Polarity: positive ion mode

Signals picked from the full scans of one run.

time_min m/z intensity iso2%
0.42 128.954 4.6e1 -
0.68 146.165 4.7e1 -
0.69 214.915 7.1e1 -
0.70 200.975 2.4e2 -
0.70 640.879 1.7e2 -
0.70 225.992 1.5e2 -
0.70 638.881 1.5e2 -
0.70 114.990 1.2e2 -
0.70 415.880 8.3e1 -
0.70 673.828 6.6e1 -
0.71 110.001 7.8e2 -
0.71 223.989 4.5e2 -
0.71 140.962 2.9e2 -
0.71 111.010 2.8e2 -
0.71 182.963 2.8e2 -
0.71 254.942 2.7e2 -
0.71 112.007 2.6e2 -
0.71 213.917 2.0e2 -
0.71 224.993 1.5e2 -
0.71 413.881 1.5e2 -
0.71 151.037 1.4e2 -
0.71 382.931 1.4e2 -
0.71 669.836 1.3e2 -
0.71 639.886 1.2e2 -
0.71 671.834 1.2e2 -
0.71 670.837 1.1e2 -
0.71 184.963 9.7e1 -
0.71 384.929 9.6e1 -
0.71 255.943 8.9e1 -
0.71 383.936 8.3e1 -
0.71 256.941 5.5e1 -
0.71 527.877 5.5e1 -
0.71 700.798 5.4e1 -
0.71 526.898 5.2e1 -
0.71 296.942 5.1e1 -
0.72 128.020 1.4e2 -
0.72 268.950 1.2e2 -
0.72 202.975 8.2e1 -
0.72 183.965 7.4e1 -
0.73 112.969 9.4e1 -
0.77 528.754 2.1e2 -
0.77 778.638 1.3e2 -
0.77 444.798 1.2e2 -
0.77 1284.401 6.6e1 -
0.78 526.759 3.5e2 -
0.78 274.876 2.2e2 -
0.78 1048.500 1.2e2 -
0.78 694.687 1.2e2 -
0.78 1114.479 8.1e1 -
0.78 510.787 6.1e1 -
0.79 290.845 2.8e3 -
0.79 542.729 1.2e3 -
0.79 292.848 1.0e3 -
0.79 458.769 9.5e2 -
0.79 716.611 3.3e2 -
0.79 626.694 2.5e2 -
0.79 718.612 2.4e2 -
0.79 464.728 1.9e2 -
0.79 1052.457 1.3e2 -
0.79 1132.453 1.0e2 -
0.79 1122.456 9.5e1 -
0.79 1050.487 8.4e1 -
0.79 1126.436 7.5e1 -
0.79 1208.407 6.7e1 -
0.79 1306.357 6.6e1 -
0.79 965.530 6.6e1 -
0.79 1470.281 5.5e1 -
0.79 1550.245 5.2e1 -
0.79 206.881 1.7e3 -
0.79 122.923 9.3e2 -
0.79 544.728 7.4e2 22
0.79 208.886 5.7e2 -
0.79 460.769 5.0e2 -
0.79 800.576 1.9e2 -
0.79 124.925 1.9e2 -
0.79 374.811 1.7e2 -
0.79 878.571 1.6e2 -
0.79 712.648 1.5e2 -
0.79 462.769 9.0e1 -
0.79 1178.397 4.3e1 -
0.80 214.849 9.3e1 -
0.80 448.747 6.5e1 -
0.81 222.990 4.6e2 -
0.81 212.849 3.6e2 -
0.82 185.033 8.9e2 -
0.82 222.030 1.8e2 -
0.83 174.895 1.8e2 -
0.83 348.778 1.2e2 -
0.83 105.112 1.0e2 -
0.83 134.048 9.5e1 -
0.84 147.076 4.8e2 -
0.85 130.047 4.9e2 -
0.85 258.113 1.0e2 -
0.85 148.058 6.6e2 -
0.85 104.071 1.9e2 -
0.85 102.055 1.3e2 -
0.85 149.065 8.9e1 -
0.87 215.022 1.1e2 -
0.87 177.064 5.5e1 -
0.88 219.029 1.8e2 -
0.89 455.116 7.7e2 -
0.90 138.054 3.1e2 -
0.91 293.062 9.0e2 -
0.92 263.017 4.9e2 10
0.92 161.092 6.9e1 -
0.93 489.194 1.8e2 -
0.93 1407.427 9.2e1 -
0.94 543.131 9.2e2 -
0.94 325.115 7.4e2 -
0.94 343.126 3.4e2 -
0.94 127.039 3.2e2 -
0.94 365.106 2.8e2 -
0.94 705.186 2.4e2 -
0.94 145.051 2.3e2 -
0.94 1065.315 1.3e2 -
0.94 163.062 1.3e2 -
0.94 361.142 1.2e2 -
0.94 523.184 1.2e2 -
0.94 885.241 6.9e1 -
0.94 1750.548 6.7e1 -
0.94 503.210 6.7e1 -
0.94 652.229 6.2e1 -
0.94 109.029 6.1e1 -
0.94 900.199 6.0e1 -
0.94 883.752 4.9e1 -
0.95 335.067 3.0e2 -
0.95 123.056 1.1e2 -
0.95 545.139 9.7e1 -
0.95 279.050 7.6e1 -
0.95 558.085 7.0e1 -
0.95 112.051 6.0e1 -
0.95 441.102 5.7e1 -
0.96 383.080 6.0e2 -
0.96 476.165 1.1e2 -
0.96 712.193 9.7e1 -
0.96 541.130 9.1e1 -
0.96 514.127 8.9e1 -
0.96 783.208 7.9e1 -
0.96 541.641 4.6e1 -
0.96 723.194 3.4e2 14
0.96 738.152 2.1e2 -
0.96 576.099 1.1e2 -
0.96 337.092 5.4e1 -
0.97 275.995 5.1e1 -
0.97 673.170 4.9e1 -
0.98 396.036 9.4e1 -
0.98 859.121 6.9e1 -
0.98 776.123 5.8e1 -
0.98 797.132 4.8e1 -
0.99 837.126 7.6e1 -
0.99 517.007 7.4e1 -
1.01 460.203 8.1e1 -
1.03 531.068 4.4e1 -
1.07 277.028 5.6e1 -
1.08 321.972 4.4e1 -
1.11 277.035 5.7e1 -
1.12 277.971 9.4e1 -
1.12 322.969 5.0e1 -
1.15 276.120 7.5e1 -
1.26 152.058 8.3e1 -
1.29 118.087 1.2e2 -
1.31 277.033 6.1e1 -
1.34 169.016 6.8e1 -
1.41 133.033 9.2e1 -
1.42 150.059 1.5e2 -
1.47 169.013 2.3e2 -
1.47 242.992 1.6e2 -
1.47 462.980 1.1e2 -
1.47 141.020 7.6e1 -
1.47 222.064 7.3e1 -
1.47 461.970 6.8e1 -
1.47 125.026 6.6e1 -
1.48 113.025 7.9e1 -
1.48 143.035 7.3e1 -
1.48 673.173 6.2e1 -
1.48 125.023 4.6e1 -
1.49 393.982 2.2e2 -
1.49 322.084 8.1e1 -
1.49 157.014 5.1e1 -
1.50 337.092 3.8e2 -
1.50 393.986 2.6e2 -
1.50 437.976 2.3e2 -
1.50 438.982 1.9e2 -
1.50 129.019 1.8e2 -
1.50 139.003 1.7e2 -
1.50 440.980 6.5e1 -
1.50 230.992 5.2e1 -
1.51 111.011 4.6e1 -
1.58 130.050 7.1e1 -
1.62 228.970 6.5e1 -
1.63 141.963 6.2e1 -
1.65 141.960 6.4e1 -
1.70 322.084 9.4e1 -
1.75 130.052 5.6e1 -
1.81 322.087 1.4e2 -
1.83 332.135 2.3e2 -
1.84 113.034 2.4e2 -
1.84 245.080 8.7e1 -
1.84 542.061 8.6e1 -
1.85 229.157 4.8e1 -
